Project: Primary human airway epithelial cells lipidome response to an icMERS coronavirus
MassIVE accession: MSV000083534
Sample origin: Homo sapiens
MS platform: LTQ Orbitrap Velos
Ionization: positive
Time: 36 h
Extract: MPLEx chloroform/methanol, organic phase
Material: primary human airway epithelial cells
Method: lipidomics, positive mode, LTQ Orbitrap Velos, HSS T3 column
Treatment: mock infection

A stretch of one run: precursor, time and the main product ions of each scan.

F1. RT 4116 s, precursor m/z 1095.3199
above 25% of base peak: 490.4016, 1077.2177. 5-25%: 491.4606, 1078.1735, 492.4910, 518.4512, 1059.2916, 1036.1769, 392.4562, 1037.4554, 546.5264, 507.4988, 1034.2811, 533.5879, 519.5860, 534.5344, 708.7924, 772.7657, 526.5138, 537.4337, 508.5074, 1014.0365, 554.6885, 603.8086, 469.4079, 509.4488, 965.7031, 484.6695.

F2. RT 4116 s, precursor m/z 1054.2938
above 25% of base peak: 355.0688, 299.0606, 149.0444, 221.0838, 225.0424, 359.0274, 356.0693, 239.0944, 281.0504, 285.0085, 360.0282, 300.0612, 341.0169, 167.0547, 415.0349. 5-25%: 222.0845, 282.0511, 286.0087, 344.9767, 416.0367, 429.0844, 342.0168, 226.0420, 150.0438, 418.9929, 240.0959, 400.9821, 430.0868.

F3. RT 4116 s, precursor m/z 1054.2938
above 25% of base peak: 355.0690, 299.0607, 221.0837, 149.0444, 359.0276, 225.0423, 281.0502, 239.0944, 285.0087, 415.0352, 341.0164. 5-25%: 167.0549, 344.9757, 400.9837, 429.0879, 418.9937. below 5%: 475.0052, 295.1015, 283.0307, 326.9655, 209.0114, 268.9786, 266.9968, 227.0222.

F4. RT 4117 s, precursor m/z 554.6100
above 25% of base peak: 297.3341, 554.6138, 296.3309, 535.6002. 5-25%: 298.3376, 536.6041, 301.3291, 300.3256. below 5%: 283.3188, 282.3156, 325.3655, 269.3032, 268.2995.

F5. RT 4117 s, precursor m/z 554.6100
above 25% of base peak: 535.8382. 5-25%: 536.8322.

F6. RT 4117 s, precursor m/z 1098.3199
above 25% of base peak: 1080.1252, 1081.1852, 1039.0427, 1064.0754. 5-25%: 1013.1505, 1068.7123, 1037.9231, 1064.9946, 536.1780, 1010.1471, 966.2589, 1083.1327, 829.6692, 538.5623, 713.8198, 971.0186, 1040.9742, 566.9242, 414.3831, 1067.8854, 486.3722, 817.6582, 834.7944, 918.8018, 800.1359, 430.7130, 786.0236, 311.2578.

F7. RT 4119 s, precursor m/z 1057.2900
above 25% of base peak: 149.0444, 221.0836, 299.0608, 355.0685, 225.0425, 359.0268, 356.0687, 281.0502, 357.0668, 239.0946, 300.0612, 360.0286, 285.0092, 167.0550, 301.0575. 5-25%: 222.0837, 341.0163, 282.0501, 361.0238, 240.0946, 286.0089, 415.0347, 226.0441, 358.0689, 223.0801, 416.0346, 283.0475, 342.0161.

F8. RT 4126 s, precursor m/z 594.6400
above 25% of base peak: 594.6455. 5-25%: 341.3600, 285.2978, 340.3569, 284.2944. below 5%: 342.3631, 286.3006, 575.6311, 300.3261.

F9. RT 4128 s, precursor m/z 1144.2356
above 25% of base peak: 891.7500, 892.7594, 541.4061, 1126.2585, 566.5735, 1127.2534, 1084.5027, 585.5778. 5-25%: 596.5771, 1003.0367, 809.6863, 1046.0597, 592.7174, 578.6566, 1012.0341, 986.0490, 780.7439, 567.6007, 898.0266, 806.7147, 568.7255, 582.3136, 765.8387, 828.8965, 691.5841, 788.8256, 1088.6361, 861.6370.

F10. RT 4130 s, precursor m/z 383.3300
above 25% of base peak: 365.3701. 5-25%: 247.3113, 157.0869, 327.1301, 163.1689, 366.3335, 253.1927, 243.2359, 323.2108, 81.1106. below 5%: 341.2237, 201.1656, 197.2328, 271.2737, 309.2538, 324.3664, 171.1416, 257.1427, 325.3875, 355.3484, 303.3332, 183.1436, 239.2346, 339.2644, 175.2170, 123.1472, 215.2376, 297.3280.

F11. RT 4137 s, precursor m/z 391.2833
above 25% of base peak: 279.1246, 148.9734, 113.0857. 5-25%: 166.9577, 261.0488, 71.0994. below 5%: 373.3726.

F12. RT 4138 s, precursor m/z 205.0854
above 25% of base peak: 148.8729, 163.1622, 187.1891. 5-25%: 164.0425, 188.2122, 161.1746. below 5%: 145.1758, 130.0969, 193.0481, 111.1456.

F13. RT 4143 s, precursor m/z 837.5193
above 25% of base peak: 463.4711, 445.4850. 5-25%: 820.3097, 339.9966. below 5%: 778.7157, 464.3081, 333.3599.

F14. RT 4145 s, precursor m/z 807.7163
above 25% of base peak: 789.6888, 748.7240, 790.6774, 535.5063, 536.5902. 5-25%: 747.6176, 751.6923, 439.4208, 534.5415, 749.6377, 521.5590, 772.8430, 551.6087, 550.6552, 508.5966, 497.5211, 564.8276, 764.6504, 525.4989, 469.3561, 509.5669, 771.8076, 510.5547, 777.9501, 683.8411, 761.8877, 720.7426, 479.5024.

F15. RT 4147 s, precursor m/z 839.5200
above 25% of base peak: 792.6659, 762.6321. 5-25%: 465.5035, 463.4755, 821.9993, 464.5060, 447.5459, 822.6870, 445.5107, 774.6979, 791.7236, 761.7701, 820.8744, 780.7189, 446.5055, 779.7550, 754.7654. below 5%: 793.5936, 340.0274, 342.0952, 804.8231.

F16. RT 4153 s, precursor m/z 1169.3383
above 25% of base peak: 1152.2372, 609.6917, 1153.0648, 1110.2441, 560.5399. 5-25%: 568.7524, 807.7632, 887.4000, 915.1541, 790.8563, 831.7300, 604.8263, 1042.8038, 897.8491, 1085.5311, 566.6262, 1161.8781, 926.9401, 615.6920, 559.2800, 694.5039, 868.9589, 558.4337, 556.6852, 1135.4625, 973.3558, 822.9365, 596.5071.

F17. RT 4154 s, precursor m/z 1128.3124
above 25% of base peak: 429.1018, 355.0834, 430.1389, 281.0721, 356.1448, 341.0904, 1112.1056, 503.1891, 504.2341. 5-25%: 282.1416, 342.0995, 267.0074, 1111.0562, 268.0522, 578.2329, 1096.4208, 325.0477, 1113.3052, 652.2626, 577.2855, 369.1931, 295.2998, 873.4604. below 5%: 1093.0952, 326.0070, 251.0099, 928.8971, 415.1314.

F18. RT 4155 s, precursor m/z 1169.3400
above 25% of base peak: 1151.3250, 590.6322, 913.1193, 1152.1254, 1096.5923, 363.4224, 1132.0596, 1109.0642. 5-25%: 1037.3599, 673.4784, 909.9982, 1008.2498, 806.8289, 1087.3938, 1153.4658, 847.9952, 1048.9777, 1133.2067, 915.7589, 608.7791, 830.6973, 544.5112, 887.4230, 1081.5444, 551.5804, 1110.1373, 1161.9304, 502.8073.

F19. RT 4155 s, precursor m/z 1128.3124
above 25% of base peak: 429.1365, 355.1144, 341.1091, 503.1740, 281.0575. 5-25%: 1111.2568, 266.9978, 325.0621, 577.1809, 369.1918, 1094.7157, 1110.2081. below 5%: 327.0241, 415.1481, 650.9223, 251.0349, 1095.4657, 249.0223, 430.2147, 741.1973, 1093.5787, 873.3459, 265.0196.

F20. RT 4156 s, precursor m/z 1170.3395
above 25% of base peak: 1155.2494, 919.7292, 586.5800, 546.5204, 1145.2335, 585.6700, 596.7645. 5-25%: 934.7975, 837.9552, 722.5267, 1046.8024, 761.7483, 917.5288, 920.7200, 534.5789, 948.7920, 975.8649, 597.9371, 1008.0194.

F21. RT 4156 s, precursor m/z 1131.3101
above 25% of base peak: 429.0947, 355.1688, 430.1660, 431.0932, 356.0621, 1114.1815, 357.0539, 342.0461, 1131.2988, 504.0568, 281.0827, 432.1704. 5-25%: 340.9936, 282.1431, 358.0763, 503.2925, 505.2434, 267.0332, 283.2195, 268.0269, 506.2987, 326.9644, 1098.2240, 343.0634, 344.1230, 577.2558, 578.9594, 876.3917.

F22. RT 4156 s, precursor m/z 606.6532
above 25% of base peak: 340.3697, 284.3112. 5-25%: 588.7437, 356.4161, 312.3328, 326.3942. below 5%: 300.3369, 589.7503, 341.2547.

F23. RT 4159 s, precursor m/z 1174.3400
above 25% of base peak: 922.7684, 622.8115, 921.7362, 1156.3335, 920.7699, 1052.0398, 1086.0771, 909.0994, 1012.8097, 1114.9517, 1011.6652, 739.3184, 974.9156, 484.5627, 865.9353, 546.5522, 580.7439, 592.7964, 594.0386, 907.1603, 1171.9092, 524.4035, 616.6080, 939.3877, 267.3292, 566.9326, 919.8910, 547.4441.

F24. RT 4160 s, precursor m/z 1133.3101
above 25% of base peak: 581.6411, 580.6373, 553.6097, 552.6057, 296.3304. 5-25%: 297.3336, 324.3612, 534.5999, 563.6293, 562.6271. below 5%: 300.3200, 352.3929, 325.3684, 268.2975, 106.8882, 409.7070, 596.2366, 848.1407, 125.8588, 396.8776, 118.9203, 221.9415, 273.1533, 275.0879, 501.9415, 117.0937, 680.6396, 688.6330.

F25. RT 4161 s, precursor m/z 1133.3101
above 25% of base peak: 581.7170, 552.7223, 580.7295, 553.6932. below 5%: 554.3777, 582.6075.

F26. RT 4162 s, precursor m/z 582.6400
above 25% of base peak: 563.9911. 5-25%: 325.6765, 324.6662, 353.7148. below 5%: 352.6782, 564.9923.

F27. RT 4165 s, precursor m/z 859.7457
above 25% of base peak: 841.9912, 842.9646, 674.7622. 5-25%: 841.2122, 774.8229, 823.9893, 799.6056, 607.2695, 603.6627, 800.7635, 773.6738, 829.8300, 803.8645, 801.9004, 573.7136, 337.3586, 602.7365, 617.7402, 827.9708, 547.6041, 631.8151, 797.9999, 561.5189, 824.9269, 587.6519, 754.0364, 562.8074, 574.7726.

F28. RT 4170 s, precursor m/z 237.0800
above 25% of base peak: 195.0357, 116.9678. 5-25%: 237.0826, 134.9783.

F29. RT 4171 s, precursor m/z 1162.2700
above 25% of base peak: 581.6409, 580.6378, 582.6447. 5-25%: 296.3302, 324.3613, 563.6307, 297.3337, 325.3656. below 5%: 268.2993, 562.6282, 352.3927, 353.3964, 564.6346, 269.3030.

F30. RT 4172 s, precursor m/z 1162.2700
above 25% of base peak: 581.7455, 580.7725, 582.6859. below 5%: 583.6627.

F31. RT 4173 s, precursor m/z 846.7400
above 25% of base peak: 829.7865, 575.5684, 574.5945, 549.5526, 548.5385, 547.5482. 5-25%: 577.5734, 576.5630, 573.6069, 811.7952, 603.5800, 546.5398, 601.5903, 602.5870, 600.5576, 828.7767. below 5%: 661.6732, 522.5989, 550.5487, 545.5269, 523.5323, 830.5741, 551.5709, 521.5562.

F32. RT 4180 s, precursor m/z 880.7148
above 25% of base peak: 863.8043, 863.0841. 5-25%: 845.6995, 197.1003, 824.9843, 821.8727, 600.7718, 810.8417, 237.2061, 576.6920, 441.5358, 739.6853, 499.7093, 213.1855, 861.9939, 667.5909. below 5%: 713.0759, 691.7635, 853.0697, 715.7589, 613.6823, 770.7223, 455.4178, 610.7227, 263.1801, 261.2570, 491.6703, 591.6199.

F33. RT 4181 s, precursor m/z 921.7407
above 25% of base peak: 904.8633, 600.6761, 599.5651, 903.9203, 624.6705. 5-25%: 601.7094, 598.6017, 626.5989, 622.7117, 602.6786, 625.6069, 597.5686, 889.7688, 886.9357, 652.6890, 902.9149, 623.7053, 650.7128, 552.7662, 888.8712, 580.8434, 621.5728, 836.7373. below 5%: 575.5433, 573.7242, 861.8293, 574.7238, 651.7013.

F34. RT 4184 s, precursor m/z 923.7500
above 25% of base peak: 865.7947, 838.8132, 906.0897, 906.9091. 5-25%: 863.7462, 905.1488, 864.8363, 626.6459, 600.7281, 650.6787, 581.7873, 866.9955, 622.8346, 888.9099, 601.6765, 602.7468, 654.7458, 549.6812, 888.1014, 599.6799. below 5%: 608.7556, 879.1107, 580.6938, 553.6111, 625.6660, 628.6940, 667.5569, 907.9348.

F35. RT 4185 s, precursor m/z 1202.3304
above 25% of base peak: 429.1354, 355.0945, 340.9907, 430.2244, 281.0180, 504.1352, 503.0791, 356.1578. 5-25%: 1170.4602, 342.0770, 1186.2122, 325.1386, 1169.6221, 267.1255, 281.9785, 416.4085, 327.0503, 326.0164, 265.0268, 415.0830, 577.3026, 581.9080, 726.2217. below 5%: 250.8864, 741.2449, 295.1563, 268.0848, 269.0141.

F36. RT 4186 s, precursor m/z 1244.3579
above 25% of base peak: 1226.2518, 1183.0670, 683.6287, 1197.7605, 638.7896, 697.8154, 616.8687, 1122.2185, 1227.6460, 1057.2292, 641.6221, 1146.1989, 587.7646, 509.5481, 670.8702, 1084.4470, 655.7864, 555.8601, 665.0740, 643.6062. 5-25%: 1000.0521, 605.4320, 588.8345, 632.2850.

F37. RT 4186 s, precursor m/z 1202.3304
above 25% of base peak: 429.0877, 355.0564, 503.0870, 281.0199, 340.9930. 5-25%: 325.0347, 267.0634, 1169.1062, 415.0358, 1185.4630, 327.0048, 265.0721. below 5%: 577.1816, 1184.8525, 250.9445, 295.0723, 1184.1758, 430.0205, 947.3730, 249.0342, 725.1767, 616.6802, 428.0906, 651.1721, 617.5341, 580.7660, 356.0265.

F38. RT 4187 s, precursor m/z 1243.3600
above 25% of base peak: 641.5274, 1183.5052, 1225.3539, 1226.1453, 681.9578, 669.8099, 1158.1995, 794.3208, 682.8578, 1224.7167, 994.0660, 1221.1259, 1185.0844, 975.7728, 904.9569, 633.8275, 879.7269, 656.3547, 1215.9205, 605.3813, 747.4948. 5-25%: 846.8986, 640.5906, 909.7157, 636.7676, 954.8541, 1208.9933, 1171.3217.

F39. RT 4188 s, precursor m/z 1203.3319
above 25% of base peak: 281.0673, 355.1292, 504.1330, 429.1798, 503.1642, 431.2119, 505.1721, 430.1849, 357.1159, 1188.3997, 341.0370, 356.1524, 1172.3121, 282.9720, 342.0164, 282.0182, 506.1997. 5-25%: 325.9955, 432.2163, 343.3206, 415.7706, 344.0865, 358.1695, 326.9864, 595.2795, 284.3234, 372.0515, 328.9755.

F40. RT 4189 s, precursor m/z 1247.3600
above 25% of base peak: 1210.2523, 885.9475, 634.4445, 618.6342, 560.7699, 669.4343, 670.7051, 1070.1431, 1229.6975, 1187.4907, 666.1168, 775.7653. 5-25%: 1228.7626.

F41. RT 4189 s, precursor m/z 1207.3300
above 25% of base peak: 431.2032, 1190.4366, 429.2276, 432.1714, 505.2740, 357.1693, 355.2209, 341.0694, 1189.5852, 506.2495, 430.3009, 356.1007, 433.1980. 5-25%: 504.2774, 343.1510, 281.1571, 503.1827, 1174.3098, 342.0894, 283.1981, 327.0978, 1177.3041, 604.5375, 507.2080, 298.1296, 727.4028, 358.0472, 919.9806.

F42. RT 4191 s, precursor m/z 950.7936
above 25% of base peak: 580.7642, 581.7083, 865.7283, 932.9027, 603.5878, 763.8683, 933.9685, 493.4630. 5-25%: 932.0867, 509.4821, 915.7267, 791.7386, 866.6222, 792.6962, 890.8916, 521.5460, 465.4868, 892.8995, 463.4827, 495.4717, 605.6014, 619.6091, 800.8564, 651.6586, 679.6424, 774.7062, 849.9237, 671.8441.

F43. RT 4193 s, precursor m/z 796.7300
above 25% of base peak: 551.5828, 550.6149, 496.5513, 497.5307, 523.5948, 525.5724, 522.5661, 524.5765, 779.8203, 579.6125. 5-25%: 549.5814, 495.5482, 578.6130, 521.6060. below 5%: 577.5990, 552.4431, 778.8621.

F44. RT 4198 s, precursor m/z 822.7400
above 25% of base peak: 551.5854, 550.6083, 523.5611, 522.5746, 577.6122, 805.7842, 576.6366, 549.5972, 521.6072. 5-25%: 548.5986, 605.6377, 575.6243, 604.6458, 579.6093, 578.5798, 547.6788. below 5%: 552.5266, 524.6632, 787.8921, 603.7512.

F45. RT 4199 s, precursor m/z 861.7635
above 25% of base peak: 844.8765, 844.0654, 590.6665, 563.6373, 801.9065, 564.5815, 826.9347, 575.5366. 5-25%: 562.6525, 843.3101, 589.6386, 577.7168, 561.6249, 825.9905, 603.5817, 576.7825, 560.5013, 609.6421, 593.6593, 523.5626, 619.6821, 578.5836, 774.9393, 534.7573, 525.6288, 551.6660, 601.6014, 588.7694.

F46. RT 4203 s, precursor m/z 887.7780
above 25% of base peak: 870.8732, 869.9866, 827.9041, 869.1978. 5-25%: 635.5673, 802.8967, 589.6271, 588.7103, 845.9858, 587.5901, 601.6853, 829.1243, 590.6206, 831.0245, 853.1290, 814.0159, 771.7125, 615.6885, 605.7692, 830.0145, 800.7910, 595.6659, 801.8804, 660.7434, 632.5964, 851.9297, 604.8170, 843.9319.

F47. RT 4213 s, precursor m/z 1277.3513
above 25% of base peak: 355.0826, 429.1311, 281.1298, 431.1980, 503.1125, 356.1832, 504.1239, 341.0291, 505.2352, 357.1216, 430.2021, 1245.3105. 5-25%: 1244.2644, 325.0480, 1261.3805, 282.1857, 342.0916, 267.0687, 369.2186, 343.0485, 326.9911, 283.1146, 417.0959, 577.2003, 295.2824. below 5%: 1022.7058, 579.1334, 299.0959.

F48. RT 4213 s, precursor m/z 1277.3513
above 25% of base peak: 355.0693, 429.1190, 430.0995, 503.0893, 281.0772, 356.0769, 341.1062, 504.1973. 5-25%: 342.0938, 1244.2902, 282.0932, 325.0234, 415.1262, 267.0173, 369.1860, 1259.4446, 1243.4518, 416.0579, 326.9619. below 5%: 326.0530, 578.2127, 1242.6326, 265.0318, 327.9105, 577.3340, 1021.4143, 1025.7418, 1022.2085.

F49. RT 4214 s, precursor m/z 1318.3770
above 25% of base peak: 1258.1458, 1301.4213, 741.8390, 1076.8187, 716.5535, 1065.2437, 636.9123, 714.8411, 715.4798, 1256.3057, 696.6472, 1232.3795, 569.7444, 1064.3365, 589.6292, 1231.3909, 758.8990, 1071.6613, 631.4692, 613.5449, 849.7335, 709.6412, 708.8180, 657.7705, 744.0364. 5-25%: 851.7483, 1300.4237, 736.0668.

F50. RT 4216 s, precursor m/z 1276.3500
above 25% of base peak: 355.0745, 429.1247, 503.1152, 341.0528, 281.0511. 5-25%: 1243.3389, 327.0115, 1259.3607, 266.9924, 325.0176, 415.1133, 1021.2686, 577.3193. below 5%: 295.0092, 1020.2443, 724.7754, 947.1708, 1241.9694, 265.0607, 429.9361, 356.1875, 651.1903, 369.0801, 799.0439.

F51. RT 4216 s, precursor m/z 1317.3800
above 25% of base peak: 711.3450, 726.5772, 686.4750, 978.8925, 877.8990, 551.6599, 994.8153, 1061.2957, 1167.0732, 712.2252, 1037.6592, 1283.4919, 868.0869, 549.6336, 864.0676, 894.8347, 743.5728, 1051.2450, 1251.2942, 1258.6497, 916.8861, 1177.6667, 862.8896, 614.5023, 906.3456. 5-25%: 1109.5966, 622.7030, 1271.8280.
